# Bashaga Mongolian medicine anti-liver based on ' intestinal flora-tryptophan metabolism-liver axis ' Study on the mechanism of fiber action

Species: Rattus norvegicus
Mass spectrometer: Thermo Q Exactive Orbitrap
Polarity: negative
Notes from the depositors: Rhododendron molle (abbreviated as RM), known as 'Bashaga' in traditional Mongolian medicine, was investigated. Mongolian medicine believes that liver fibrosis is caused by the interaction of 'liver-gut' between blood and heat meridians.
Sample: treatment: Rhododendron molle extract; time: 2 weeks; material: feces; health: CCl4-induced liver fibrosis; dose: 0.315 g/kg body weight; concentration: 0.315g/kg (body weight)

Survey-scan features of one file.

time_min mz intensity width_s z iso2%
10.21 440.2101 6.6e4 9 - -
10.21 553.3193 5.7e4 17 - -
10.21 461.2684 4.0e4 11 - -
10.24 453.1949 4.7e5 11 1 -
10.24 457.3323 2.8e5 9 - -
10.24 370.2207 1.7e5 9 1 -
10.24 421.2182 1.6e5 9 - -
10.24 340.1709 1.3e5 9 - -
10.24 609.4722 1.2e5 11 1 -
10.24 368.1659 1.0e5 6 - -
10.24 410.2731 8.8e4 9 - -
10.24 218.8522 7.5e4 15 - -
10.24 384.1608 6.3e4 13 - -
10.24 411.1848 6.0e4 15 - -
10.24 338.7607 5.0e4 26 - -
10.24 489.2049 4.9e4 11 - -
10.24 519.2783 4.7e4 17 - -
10.24 238.9312 4.4e4 30 - -
10.24 479.2831 3.7e4 24 - -
10.24 493.3530 3.6e4 17 - -
10.28 473.3269 5.7e5 9 - -
10.28 473.2904 1.3e5 15 - -
10.28 257.8461 8.2e4 43 - -
10.28 415.3217 6.1e4 19 - -
10.28 396.8907 5.6e4 45 - -
10.28 541.3170 5.3e4 13 - -
10.28 235.8434 4.7e4 47 - -
10.28 481.2986 4.4e4 24 - -
10.28 254.8515 3.6e4 26 - -
10.28 352.2855 3.4e4 15 - -
10.28 200.8506 3.2e4 45 - -
10.28 367.9060 3.0e4 36 - -
10.28 335.9153 3.0e4 21 - -
10.32 114.9327 5.8e5 52 - -
10.32 117.9178 3.8e5 35 - -
10.32 326.2698 3.6e5 11 - -
10.32 461.3636 1.6e5 9 - -
10.32 534.2160 1.3e5 9 - -
10.32 535.3088 1.2e5 26 1 -
10.32 325.2170 1.1e5 11 - -
